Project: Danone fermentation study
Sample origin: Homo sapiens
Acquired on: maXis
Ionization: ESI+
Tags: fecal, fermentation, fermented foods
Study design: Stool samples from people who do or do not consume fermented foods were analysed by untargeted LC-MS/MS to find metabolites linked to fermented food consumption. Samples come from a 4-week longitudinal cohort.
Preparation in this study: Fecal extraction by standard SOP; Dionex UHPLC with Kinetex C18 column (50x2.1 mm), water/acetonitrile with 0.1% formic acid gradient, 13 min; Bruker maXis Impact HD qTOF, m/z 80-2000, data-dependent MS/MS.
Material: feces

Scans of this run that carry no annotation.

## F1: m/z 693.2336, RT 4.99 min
```text
337.1025	999
338.1075	331
379.1215	218
381.1293	196
365.1267	173
691.4000	161
690.8941	148
216.9801	138
199.1410	122
178.0890	119
318.6935	112
366.1454	106
633.8882	106
377.1919	103
380.1221	103
690.3882	103
500.1739	100
636.2596	100
```

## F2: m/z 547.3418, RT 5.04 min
```text
337.1058	999
547.3453	533
338.1061	230
233.0796	174
339.1084	79
335.2213	76
545.3665	63
304.1620	48
193.0411	45
433.2867	45
513.1398	45
545.3064	42
248.1469	41
152.0690	39
208.0912	39
101.9363	38
202.0757	38
347.2226	38
```

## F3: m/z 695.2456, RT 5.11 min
```text
381.1309	999
337.1070	399
382.1339	251
338.1118	61
693.3657	42
383.1300	38
693.4358	32
221.1075	30
327.2423	28
381.0540	27
639.3266	27
379.9369	25
177.0988	23
357.2114	22
691.4042	22
339.1325	21
385.1588	21
693.5475	20
```

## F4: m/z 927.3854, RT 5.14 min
```text
927.3840	999
867.3577	187
923.0101	178
868.3598	65
687.2990	64
924.0117	62
627.2719	47
807.3382	44
869.3631	37
747.3145	34
305.1887	34
365.2122	33
247.1430	30
791.0085	30
567.2681	29
808.3345	24
219.1165	23
169.0999	22
```

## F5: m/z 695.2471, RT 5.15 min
```text
381.1307	999
382.1352	240
337.1063	198
381.0615	49
321.1108	43
383.1374	43
341.1970	33
335.2236	32
367.1265	23
382.0531	23
```

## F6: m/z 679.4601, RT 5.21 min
```text
679.4644	999
365.1349	654
337.1039	299
366.1389	139
338.1059	75
363.1211	56
364.1255	37
677.3424	32
202.1382	24
445.2636	23
302.9308	21
367.2129	20
516.3961	20
105.0384	19
431.2578	19
518.7761	18
204.1564	17
137.0719	17
```

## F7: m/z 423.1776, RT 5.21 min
```text
423.1766	999
152.9972	148
180.9861	101
179.0440	94
224.8503	81
421.2894	81
177.0480	76
377.2423	76
169.1642	74
384.1699	72
247.0798	67
87.0440	65
421.1789	65
421.2393	65
181.9909	63
199.0032	63
263.1830	63
370.6874	63
```

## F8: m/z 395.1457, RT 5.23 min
```text
395.1493	999
393.1298	594
393.2235	114
123.0386	90
317.2645	88
136.9321	85
241.0758	71
347.1874	71
133.1021	66
159.0771	66
393.2833	66
163.0749	64
196.1214	64
358.1992	64
376.9963	64
125.0945	62
201.9807	62
355.0619	62
```

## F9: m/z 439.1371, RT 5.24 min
```text
439.1319	999
191.1770	283
149.1324	113
203.1750	108
249.1812	96
247.1674	73
189.1685	61
163.1106	58
123.0960	56
153.0948	52
121.0992	50
173.1340	50
232.1638	49
323.0970	47
256.1371	46
94.0276	43
149.0625	43
128.0797	41
```

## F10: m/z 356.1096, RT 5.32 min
```text
149.0591	999
356.1099	286
105.0331	186
311.0798	70
197.0108	52
215.0217	31
179.0023	28
285.0672	26
150.0645	25
```

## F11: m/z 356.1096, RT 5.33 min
```text
149.0586	999
356.1092	354
105.0324	123
215.0244	76
179.0042	46
197.0099	46
163.0776	42
311.0813	32
139.1338	25
285.0628	25
208.0565	22
97.1220	21
191.0709	21
```

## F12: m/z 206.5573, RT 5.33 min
```text
105.0330	999
204.0546	333
165.1128	206
150.9831	156
197.0126	145
179.0025	128
106.0371	117
77.0410	114
160.9868	88
198.0163	88
204.2033	70
148.0880	63
81.0348	57
84.9590	45
201.0063	45
161.9951	44
175.0023	41
196.0487	41
```

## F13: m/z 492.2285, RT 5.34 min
```text
334.0972	999
149.0593	185
335.0997	99
475.1087	92
105.0326	81
215.0226	55
197.0116	54
179.0002	30
371.0789	29
160.9901	25
336.0931	24
150.0623	22
285.0648	21
```

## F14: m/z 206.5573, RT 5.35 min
```text
105.0329	999
197.0125	565
106.0342	253
204.0531	234
178.9961	224
195.0471	193
160.9929	150
148.0880	145
165.1148	129
166.1078	124
198.0213	95
77.0413	86
177.0047	76
165.0705	72
191.1290	72
125.0503	62
194.9753	57
137.0921	52
```

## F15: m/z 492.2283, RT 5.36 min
```text
334.0966	999
149.0599	201
335.1001	116
475.1067	92
105.0334	83
215.0237	56
197.0101	48
336.0945	46
371.0806	39
160.9913	33
476.1105	33
179.0012	27
389.0892	25
285.0648	23
```

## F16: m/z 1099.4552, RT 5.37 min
```text
1099.4563	999
1039.4412	94
919.3945	77
979.4135	59
980.4128	43
1095.4973	38
477.2624	37
1040.4708	37
179.0845	30
989.5036	29
859.3736	29
171.1149	28
920.3899	28
1069.7853	28
739.3356	26
577.9938	26
1040.4203	25
357.2222	24
```

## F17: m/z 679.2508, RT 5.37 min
```text
365.1351	999
337.1047	663
366.1385	204
338.1086	141
677.4437	47
363.1162	31
365.0272	30
367.1352	27
```

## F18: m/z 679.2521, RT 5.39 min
```text
365.1350	999
337.1055	541
366.1380	215
338.1065	120
677.4557	35
367.1443	30
363.1264	21
364.1275	21
339.1140	20
149.0583	20
```

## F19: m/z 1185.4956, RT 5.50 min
```text
1185.4956	999
1125.4734	119
1126.4785	85
1065.4487	81
1066.4491	79
825.3622	45
1005.4205	42
1067.4580	33
1006.4337	31
1127.4774	30
167.0885	29
945.4220	28
885.3883	28
826.3690	25
194.1120	24
503.2795	24
765.3589	24
563.2961	23
```

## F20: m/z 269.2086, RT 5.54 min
```text
269.2090	999
251.1971	87
249.0695	79
199.1134	62
187.0978	61
165.0213	55
226.0557	53
105.0332	47
247.1009	45
138.9718	44
267.1549	44
175.1475	42
196.9911	42
247.1205	40
258.1666	40
127.1076	36
194.1569	36
141.0911	34
```

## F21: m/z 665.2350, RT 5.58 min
```text
351.1212	999
337.1045	491
352.1221	173
338.1069	117
353.1266	31
```

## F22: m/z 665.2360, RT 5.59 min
```text
351.1205	999
337.1044	687
352.1229	202
338.1082	154
353.1245	26
339.1100	21
```

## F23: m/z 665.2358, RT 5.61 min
```text
351.1207	999
337.1043	851
352.1247	247
338.1077	153
353.1248	27
```

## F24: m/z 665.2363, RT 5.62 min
```text
351.1195	999
337.1046	862
352.1227	231
338.1093	149
353.1243	58
335.1247	25
```

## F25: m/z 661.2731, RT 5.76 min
```text
347.1590	999
337.1051	430
345.1824	190
348.1648	150
338.1053	113
291.0893	84
149.0583	75
659.3699	63
85.1012	42
235.0298	41
396.2865	37
287.0662	36
317.2050	36
343.0443	36
479.6898	36
148.0189	35
177.1122	35
263.0709	35
```

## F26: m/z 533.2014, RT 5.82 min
```text
362.1286	999
503.1384	206
163.0747	133
105.0329	128
363.1314	115
504.1408	54
197.0128	34
364.1229	31
160.9909	31
215.0228	30
399.1124	23
179.0023	22
```

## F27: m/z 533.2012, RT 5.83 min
```text
362.1279	999
503.1385	196
163.0757	182
105.0329	129
363.1316	83
504.1434	60
531.3672	39
215.0214	36
179.0034	30
197.0139	28
364.1244	22
```

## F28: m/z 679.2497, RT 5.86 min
```text
337.1052	999
365.1368	582
338.1081	196
366.1391	115
676.9054	40
676.4044	31
339.1120	27
```

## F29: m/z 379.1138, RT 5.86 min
```text
163.0745	999
379.1179	635
105.0336	286
219.0364	28
193.0774	27
149.0605	24
299.1592	24
149.1296	21
249.9870	21
257.0719	21
377.3122	21
```

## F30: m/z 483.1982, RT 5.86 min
```text
483.1959	999
481.2172	177
242.2882	160
233.0783	146
339.2907	144
480.3045	100
142.9493	81
403.2297	79
481.2969	79
191.1804	77
313.2725	69
480.1691	67
105.0326	65
267.2098	65
313.7378	65
119.0887	63
139.0164	61
194.1568	61
```

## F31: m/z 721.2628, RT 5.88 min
```text
365.1363	999
379.1147	518
366.1391	297
163.0749	246
380.1179	173
367.1483	63
381.1146	48
89.0590	40
164.0770	40
382.0924	28
719.4175	28
121.0627	27
717.9423	24
199.0989	24
369.1091	23
688.6215	22
249.1698	22
```

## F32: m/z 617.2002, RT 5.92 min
```text
617.1959	999
615.3416	259
163.0726	224
89.0593	217
337.1093	167
613.8854	164
248.9556	161
496.2765	145
133.0773	123
615.0644	120
146.0927	117
87.0417	113
199.1287	113
222.0992	113
495.1674	113
304.1223	110
579.2982	110
277.2156	104
```

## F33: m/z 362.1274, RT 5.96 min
```text
163.0749	999
105.0327	236
164.0789	160
362.1287	102
301.1082	25
197.0117	23
106.0361	21
```

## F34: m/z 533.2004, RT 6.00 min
```text
362.1280	999
163.0751	207
503.1373	170
363.1321	122
105.0323	119
399.1115	86
504.1406	55
215.0224	47
197.0115	44
301.1084	42
179.0013	35
521.1465	34
149.0579	27
381.0981	20
```

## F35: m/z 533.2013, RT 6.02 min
```text
362.1277	999
163.0743	140
503.1388	134
363.1302	110
105.0328	83
399.1111	73
504.1399	50
301.1096	50
521.1480	46
215.0215	38
197.0118	38
179.0018	29
381.1013	23
364.1264	23
160.9908	21
```

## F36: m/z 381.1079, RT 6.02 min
```text
381.1065	999
99.0708	89
188.1465	86
342.2712	83
167.9895	80
379.3353	80
155.0715	77
161.1274	77
238.1709	74
106.0351	71
162.1370	71
203.1630	71
251.1629	71
131.0670	68
133.0994	68
164.0630	68
234.0025	65
279.2820	65
```

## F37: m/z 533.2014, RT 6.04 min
```text
362.1283	999
163.0756	147
503.1372	124
363.1309	119
105.0327	104
399.1108	83
521.1485	62
197.0115	53
504.1431	37
301.1095	31
215.0244	28
381.1004	26
179.0008	25
522.1483	21
```

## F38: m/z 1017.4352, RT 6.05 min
```text
675.2871	999
676.2910	328
1014.1003	292
1014.6107	280
1013.6091	262
365.1350	177
677.2896	130
553.2499	129
163.0744	120
1015.1036	116
497.0801	115
375.0418	108
1017.4305	90
693.2936	84
859.5187	80
679.3437	73
1015.6027	66
339.1589	63
```

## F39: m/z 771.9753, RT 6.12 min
```text
771.9654	999
769.4872	666
768.9842	615
769.9904	294
133.0855	230
89.0586	176
177.1122	97
247.2065	94
291.2334	88
87.0426	64
451.2314	60
760.4700	52
265.1633	49
221.1386	45
175.0959	45
199.1241	43
121.0647	43
407.2057	42
```

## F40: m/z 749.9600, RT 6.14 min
```text
749.9507	999
747.4720	718
746.9714	659
747.9745	314
133.0853	223
89.0586	162
177.1108	134
247.2056	97
221.1384	91
291.2326	73
738.4583	68
451.2314	54
144.0764	54
746.4371	46
738.9663	43
739.4580	39
121.0657	37
85.0996	35
```

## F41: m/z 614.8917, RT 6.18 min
```text
614.8929	999
133.0849	497
89.0586	321
177.1120	293
606.3795	188
606.8837	174
291.2314	169
247.2056	160
221.1382	135
612.9174	135
612.4188	128
121.0638	109
603.9023	109
165.0900	104
85.1006	99
199.1254	82
87.0429	80
265.1631	76
```

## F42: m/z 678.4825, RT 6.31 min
```text
365.1379	999
678.4737	517
337.1036	509
379.1504	354
366.1389	206
133.0853	166
89.0577	149
177.1124	123
661.4523	119
338.1117	91
247.2088	89
380.1515	84
367.1393	81
175.0963	62
365.0830	54
291.2307	52
85.1001	47
248.2067	46
```

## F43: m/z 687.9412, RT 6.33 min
```text
687.9407	999
684.4360	939
685.4376	467
133.0854	415
177.1106	314
89.0581	236
375.2517	228
271.2640	169
305.2483	152
376.2535	124
685.9607	121
679.4357	107
379.1520	106
131.0688	103
676.9518	103
135.0878	100
261.2235	100
265.1673	100
```

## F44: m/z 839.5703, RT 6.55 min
```text
839.5702	999
835.6209	48
836.6200	29
89.0576	15
133.0847	12
837.6191	7
177.1123	5
```

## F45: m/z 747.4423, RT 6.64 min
```text
445.2330	999
446.2357	217
389.1710	62
315.0953	33
259.0346	32
447.2401	29
179.0681	26
333.1102	25
```

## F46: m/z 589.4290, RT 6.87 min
```text
589.4279	999
587.3992	42
586.4540	20
586.3508	20
175.1403	18
131.0866	16
395.2099	15
573.9672	15
569.4508	15
253.2088	14
587.5618	14
353.2233	14
586.5021	14
249.1130	13
429.3512	13
472.2064	13
281.1823	12
158.1484	12
```

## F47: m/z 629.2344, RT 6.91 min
```text
629.2374	999
409.1259	193
261.1116	188
507.1996	132
325.2003	91
410.1288	77
611.4703	56
612.4575	39
287.0800	37
411.1271	35
262.1216	35
508.2042	34
127.1489	30
85.0997	29
627.4355	29
178.1190	25
89.0568	23
454.9883	19
```

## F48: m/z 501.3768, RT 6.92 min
```text
501.3759	999
499.3733	159
498.2762	19
499.3210	17
293.2226	13
175.1291	12
271.2307	12
291.2238	11
381.3058	11
441.3194	11
499.2560	11
493.8460	10
361.2434	10
161.0947	10
232.1364	10
231.1283	9
377.2178	9
313.0632	9
```

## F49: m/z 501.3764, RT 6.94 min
```text
501.3761	999
499.3737	113
498.3726	16
165.1253	12
498.3142	12
456.1367	12
108.0857	11
163.1057	11
213.1120	11
143.0692	10
229.1416	10
326.8925	10
451.2159	9
495.2315	9
499.2612	9
283.1832	9
479.3062	9
482.3427	8
```

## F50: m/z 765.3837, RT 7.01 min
```text
451.2654	999
337.1056	378
452.2685	288
765.3943	50
133.0839	50
339.1125	40
464.2829	39
338.1136	39
395.2063	37
453.2759	35
763.4811	26
595.3873	25
761.5811	25
314.1601	22
762.6084	22
556.3241	21
451.1291	20
```

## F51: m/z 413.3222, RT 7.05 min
```text
413.3252	999
411.3622	141
411.3061	15
175.1111	11
133.1008	9
127.1108	8
157.1022	8
165.1549	8
121.0991	8
375.3975	7
393.3543	7
215.1427	7
395.3555	7
396.3192	6
179.1408	6
411.2794	5
149.0695	5
163.1556	5
```

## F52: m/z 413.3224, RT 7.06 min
```text
413.3240	999
411.3612	228
161.0956	15
411.2959	15
121.0973	13
175.1146	13
163.1144	11
411.4734	10
81.0716	9
111.1166	9
353.3201	8
165.1663	7
411.2321	7
119.0860	7
157.1049	7
365.8814	6
149.0948	6
176.1219	6
```

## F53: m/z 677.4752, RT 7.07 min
```text
677.4809	999
365.1345	780
337.1037	376
366.1389	125
338.1096	72
481.2717	29
223.0046	25
289.2464	23
671.4031	20
365.0750	19
491.3453	19
675.3806	19
89.0568	18
245.1424	18
142.9469	18
615.4063	18
675.4242	17
133.0919	16
```

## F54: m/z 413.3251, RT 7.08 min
```text
413.3243	999
411.3613	110
149.0612	21
119.0824	9
411.2404	9
411.2846	8
411.4757	8
393.3273	8
121.1017	7
366.9596	6
392.1561	6
184.8257	6
219.1767	6
266.2270	6
397.7361	6
395.3226	5
143.0901	5
361.7059	5
```

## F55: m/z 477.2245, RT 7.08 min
```text
477.2263	999
363.1866	137
475.2917	126
109.1024	101
458.3567	97
423.3494	92
123.0834	88
364.1707	88
133.0975	83
135.1175	83
307.1041	83
420.2402	83
212.1674	79
221.1960	79
435.7142	77
99.1128	74
469.0131	74
173.0817	72
```

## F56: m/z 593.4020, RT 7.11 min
```text
411.3625	999
590.4296	974
593.4014	779
393.3512	310
591.4322	300
412.3640	255
394.3496	130
159.1154	109
591.3676	86
591.3169	84
412.2836	82
157.1010	81
395.3640	76
573.4252	75
413.3673	69
429.3809	62
430.3769	60
589.4323	58
```

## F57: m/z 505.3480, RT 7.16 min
```text
505.3487	999
502.3759	454
503.3781	86
502.3242	59
199.0988	58
164.1023	34
161.0995	33
193.0815	31
257.1181	30
261.1670	29
377.2043	27
326.1871	26
215.0851	25
436.3675	24
488.0523	23
503.1701	23
165.0939	22
165.0542	22
```

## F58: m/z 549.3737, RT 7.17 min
```text
549.3761	999
547.3646	136
337.1054	71
546.4173	63
259.1186	36
115.0718	30
546.3518	23
392.1642	23
495.2493	21
533.4540	21
177.1002	20
207.0905	20
199.0982	19
200.0902	19
311.2528	19
459.6708	19
482.3133	19
542.3633	19
```

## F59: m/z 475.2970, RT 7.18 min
```text
251.0470	999
307.1099	943
475.2999	782
363.1722	753
419.2332	636
420.2367	237
175.0152	185
364.1748	174
472.3618	160
252.0527	126
473.3148	114
308.1107	113
133.0837	101
231.0112	101
317.1595	89
455.3037	85
203.0166	83
315.1553	79
```

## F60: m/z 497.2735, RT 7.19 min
```text
497.2732	999
495.2590	149
441.2126	119
442.2122	62
385.1476	44
495.3325	36
494.5705	22
315.1871	20
393.2033	19
386.1469	16
284.1816	13
483.3789	11
283.1672	11
441.1650	11
495.5753	10
365.2007	10
233.1477	9
329.0786	8
```

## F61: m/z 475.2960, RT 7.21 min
```text
419.2352	999
363.1701	936
251.0456	783
307.1068	759
475.2929	529
472.3323	277
138.9998	180
308.1126	180
364.1732	174
473.3367	128
420.2429	110
213.0022	107
252.0490	90
185.0054	67
317.1676	65
145.0869	62
419.1462	61
125.0959	58
```

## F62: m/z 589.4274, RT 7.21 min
```text
589.4296	999
411.3638	284
412.3669	118
586.2455	42
413.3790	36
393.3539	33
429.3746	32
257.0271	29
89.0608	26
149.9590	22
177.1616	21
105.0308	18
587.4087	18
197.1309	18
334.2443	18
430.3835	18
572.4330	17
574.4396	17
```

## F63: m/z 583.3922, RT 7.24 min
```text
583.3929	999
581.4046	103
581.2899	83
81.0322	66
273.1873	55
371.2347	55
567.4361	53
569.4163	40
295.0847	39
343.1443	39
519.2714	36
323.0793	35
332.2404	34
133.0963	34
198.2288	33
572.3925	33
503.3310	32
265.1369	31
```

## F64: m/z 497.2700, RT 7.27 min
```text
497.2732	999
441.2099	145
494.5663	56
479.3928	40
385.1477	37
442.2119	35
495.2556	26
480.3930	20
495.5671	18
277.2197	16
495.3279	16
261.1096	15
386.1438	10
283.1744	10
329.0873	10
460.3318	9
479.3431	9
493.8003	9
```

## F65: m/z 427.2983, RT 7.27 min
```text
427.3022	999
425.2832	564
289.2177	66
425.2088	57
287.1602	45
411.3354	45
135.0812	40
269.8727	36
412.3270	35
295.1569	34
419.0962	34
247.2073	33
111.1143	31
191.1018	31
125.1320	30
147.1102	30
149.0993	30
166.0848	30
```

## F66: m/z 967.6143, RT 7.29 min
```text
967.6188	999
921.6038	197
963.6780	112
261.1661	93
963.5319	91
87.0423	82
952.6609	80
351.2511	66
497.2664	60
965.6680	57
459.7663	50
206.0243	44
368.2051	44
575.9943	43
600.8133	43
163.1458	42
469.2241	42
964.5927	42
```

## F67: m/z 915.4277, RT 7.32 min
```text
601.3109	999
602.3163	319
315.0971	105
603.3176	80
259.0373	52
527.2393	47
499.2404	44
179.0702	43
545.2515	36
```

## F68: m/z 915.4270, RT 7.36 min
```text
601.3114	999
602.3147	256
315.0956	101
603.3151	59
259.0334	45
499.2430	35
179.0672	35
527.2380	32
471.1711	25
```

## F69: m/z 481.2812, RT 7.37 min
```text
481.2773	999
479.2617	485
425.2043	46
313.0034	43
243.1563	39
479.3438	39
330.9444	32
423.2037	32
385.2452	32
479.1286	30
108.0829	29
139.0713	28
237.0537	28
97.0970	26
139.1528	26
479.3788	26
166.1564	25
247.1452	25
```

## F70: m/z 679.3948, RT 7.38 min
```text
365.1361	999
337.1063	386
101.0698	260
366.1400	220
338.1092	112
579.3279	85
262.9947	79
677.4308	72
293.2108	41
367.1364	38
263.0562	35
282.0434	33
339.1065	32
365.0424	32
207.2269	31
428.1773	28
279.1724	27
261.1340	26
```

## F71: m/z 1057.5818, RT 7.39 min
```text
601.3112	999
602.3123	274
315.0962	125
471.1640	79
479.2642	75
499.2430	56
1054.6860	52
259.0386	51
1055.7177	47
603.3298	44
602.2524	44
1053.6801	40
449.8759	35
1055.7797	33
546.2505	32
179.0693	31
601.2374	30
479.3234	29
```

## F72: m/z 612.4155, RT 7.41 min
```text
612.4152	999
117.0937	106
609.3762	90
244.1700	84
609.4626	73
608.8724	72
175.1311	67
215.1456	55
609.4323	53
609.3201	50
393.3670	49
295.2200	48
162.9865	47
411.3491	47
430.3768	46
610.3374	46
610.4465	46
118.0940	44
```

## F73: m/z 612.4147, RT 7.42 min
```text
612.4160	999
117.0897	87
81.0303	77
609.3724	43
175.1367	42
523.3275	39
131.0904	35
215.1461	34
275.0261	33
213.0809	31
315.0935	30
609.4683	30
233.1703	29
610.4422	29
215.1241	29
503.3445	29
539.2567	28
264.2668	27
```

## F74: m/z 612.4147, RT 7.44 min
```text
612.4171	999
609.9006	83
186.1225	82
117.0922	78
610.4080	73
595.3268	63
609.4150	62
175.1320	58
180.9895	54
315.1018	49
601.9218	48
486.6677	40
244.1713	39
259.0349	38
99.0085	34
215.1449	30
543.2302	30
269.1365	28
```
